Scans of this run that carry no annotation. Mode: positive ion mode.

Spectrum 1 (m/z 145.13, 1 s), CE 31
TOP (above 50% of base peak): 85.18 | HIGH (20-50%): 127.06 | MID (5-20%): 99.14 | LOW (below 5%): 86.21

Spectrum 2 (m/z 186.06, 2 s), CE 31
TOP (above 50% of base peak): 167.07 169.04 170.00 | HIGH (20-50%): 110.12 168.23 | MID (5-20%): 77.20 95.05 104.19 120.11 123.21 139.12 140.12 142.94 149.11 151.18 157.13 | LOW (below 5%): 111.13 158.22

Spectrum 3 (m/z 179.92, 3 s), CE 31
TOP (above 50% of base peak): 162.11 163.13 | HIGH (20-50%): 133.09 134.14 151.03 152.13 161.08 | MID (5-20%): 105.15 132.10 135.11 138.16 147.10 | LOW (below 5%): 121.07 145.12

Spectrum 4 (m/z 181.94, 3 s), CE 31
TOP (above 50% of base peak): 134.14 | HIGH (20-50%): 133.11 135.15 164.06 | MID (5-20%): 136.18 138.15 154.10 163.19

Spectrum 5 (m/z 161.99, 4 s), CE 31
TOP (above 50% of base peak): 143.04 144.02 | HIGH (20-50%): 116.09 119.14 132.05 145.04 | MID (5-20%): 87.19 102.16 105.14 115.09 117.15 121.18 125.11 130.13 131.31 133.16 134.02 146.02

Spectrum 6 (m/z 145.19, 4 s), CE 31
TOP (above 50% of base peak): 85.16 127.06 | MID (5-20%): 86.21 99.08 | LOW (below 5%): 103.14

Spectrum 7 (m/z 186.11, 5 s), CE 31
TOP (above 50% of base peak): 169.06 170.07 | HIGH (20-50%): 110.11 167.09 168.19 | MID (5-20%): 77.09 95.12 104.16 120.04 123.23 139.16 140.16 142.95 151.18 157.21 | LOW (below 5%): 111.21 149.17 158.24

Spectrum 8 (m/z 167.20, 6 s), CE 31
TOP (above 50% of base peak): 121.16 149.15 | HIGH (20-50%): 120.13 139.09 148.53 150.07 | MID (5-20%): 105.13 107.20 109.21 111.12 122.27 123.13 124.05 125.08 126.16 135.09 138.14 140.23

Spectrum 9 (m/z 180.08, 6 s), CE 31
TOP (above 50% of base peak): 163.14 | HIGH (20-50%): 133.12 134.14 162.05 | MID (5-20%): 132.31 135.19 138.20 150.99 152.09 161.13 | LOW (below 5%): 145.03

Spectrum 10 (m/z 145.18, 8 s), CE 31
TOP (above 50% of base peak): 85.15 127.06 | MID (5-20%): 86.12 99.19 103.19

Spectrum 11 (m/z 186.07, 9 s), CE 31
TOP (above 50% of base peak): 167.07 169.07 170.12 | HIGH (20-50%): 110.18 168.23 | MID (5-20%): 77.16 95.17 104.20 111.13 120.03 123.16 139.12 140.16 143.06 149.22 151.15 157.11 | LOW (below 5%): 142.42

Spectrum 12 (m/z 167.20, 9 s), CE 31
TOP (above 50% of base peak): 121.16 139.07 149.07 | HIGH (20-50%): 107.17 120.17 150.15 | MID (5-20%): 95.10 105.06 109.18 111.19 123.27 124.13 125.10 131.15 134.91 138.15 140.14 148.20

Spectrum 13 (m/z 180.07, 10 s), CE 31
TOP (above 50% of base peak): 134.13 163.06 | HIGH (20-50%): 133.09 162.02 | MID (5-20%): 132.09 135.16 138.14 145.07 151.11 152.15 160.98 | LOW (below 5%): 105.16

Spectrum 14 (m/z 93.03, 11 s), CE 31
TOP (above 50% of base peak): 75.15 | MID (5-20%): 57.13

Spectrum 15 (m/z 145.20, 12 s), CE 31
TOP (above 50% of base peak): 85.12 127.07 | MID (5-20%): 86.13 | LOW (below 5%): 99.10 103.13

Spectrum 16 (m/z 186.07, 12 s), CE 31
TOP (above 50% of base peak): 167.06 169.10 170.00 | HIGH (20-50%): 110.12 142.93 168.18 | MID (5-20%): 77.14 95.00 104.11 111.19 120.05 123.25 139.13 140.18 149.16 151.12 157.08 | LOW (below 5%): 158.14

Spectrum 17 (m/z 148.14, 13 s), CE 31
TOP (above 50% of base peak): 129.06 130.07 | HIGH (20-50%): 102.12 | MID (5-20%): 88.09 101.17 131.05

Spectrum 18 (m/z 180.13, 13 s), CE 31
TOP (above 50% of base peak): 133.16 134.13 163.06 | HIGH (20-50%): 162.03 | MID (5-20%): 135.12 138.25 151.13 152.12 161.10 | LOW (below 5%): 132.10

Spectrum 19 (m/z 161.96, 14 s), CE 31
TOP (above 50% of base peak): 143.12 144.05 | HIGH (20-50%): 116.20 119.03 132.18 145.15 | MID (5-20%): 87.07 101.05 105.09 113.11 115.13 117.08 118.32 121.23 131.19 133.22 135.20 146.10

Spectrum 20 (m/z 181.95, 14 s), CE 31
TOP (above 50% of base peak): 133.17 134.16 | HIGH (20-50%): 135.11 164.00 | MID (5-20%): 136.11 138.16 154.15 163.07 | LOW (below 5%): 165.03

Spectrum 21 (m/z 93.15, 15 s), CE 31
TOP (above 50% of base peak): 75.07 | MID (5-20%): 57.21

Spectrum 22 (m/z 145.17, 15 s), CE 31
TOP (above 50% of base peak): 85.14 127.05 | MID (5-20%): 86.12 99.06 | LOW (below 5%): 103.17

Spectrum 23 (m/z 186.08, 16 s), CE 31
TOP (above 50% of base peak): 167.13 169.07 170.03 | HIGH (20-50%): 110.09 123.23 168.26 | MID (5-20%): 77.07 95.06 104.07 111.13 120.06 139.13 140.21 143.09 151.17 157.06 158.16 | LOW (below 5%): 149.25

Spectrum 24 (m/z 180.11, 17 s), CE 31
TOP (above 50% of base peak): 134.12 163.10 | HIGH (20-50%): 133.11 162.10 | MID (5-20%): 135.11 138.16 151.04 152.14 161.13

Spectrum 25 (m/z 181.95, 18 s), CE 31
TOP (above 50% of base peak): 133.17 134.11 | HIGH (20-50%): 135.12 163.97 | MID (5-20%): 136.22 138.25 154.14 163.09 | LOW (below 5%): 153.05

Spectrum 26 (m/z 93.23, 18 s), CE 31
TOP (above 50% of base peak): 75.13 | MID (5-20%): 57.18

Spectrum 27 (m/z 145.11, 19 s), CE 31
TOP (above 50% of base peak): 85.13 127.07 | MID (5-20%): 86.13 99.09 | LOW (below 5%): 103.18

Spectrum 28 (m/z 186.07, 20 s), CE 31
TOP (above 50% of base peak): 169.09 170.10 | HIGH (20-50%): 110.08 167.07 168.20 | MID (5-20%): 77.13 95.06 104.12 120.15 123.26 139.13 140.12 142.93 149.26 151.17 157.06

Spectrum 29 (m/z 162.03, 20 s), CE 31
TOP (above 50% of base peak): 144.01 145.05 | HIGH (20-50%): 119.06 132.07 133.14 143.05 | MID (5-20%): 87.14 105.07 113.21 115.14 116.11 117.05 118.10 121.18 130.08 134.18 135.16 146.03

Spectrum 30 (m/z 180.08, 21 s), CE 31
TOP (above 50% of base peak): 163.07 | HIGH (20-50%): 133.13 134.13 162.06 | MID (5-20%): 135.14 138.22 151.01 152.18 161.12 | LOW (below 5%): 132.09 164.22

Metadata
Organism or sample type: Rattus norvegicus
Instrument: Thermo Q Exactive Orbitrap
Run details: method: positive mode, reversed phase C18-PFP; material: brain tissue; chromatography: Reversed phase; ACE Excel 2 C18-PFP (100 x 2.1mm, 2um)
Project: Cocaine administration and withdrawal
Accession: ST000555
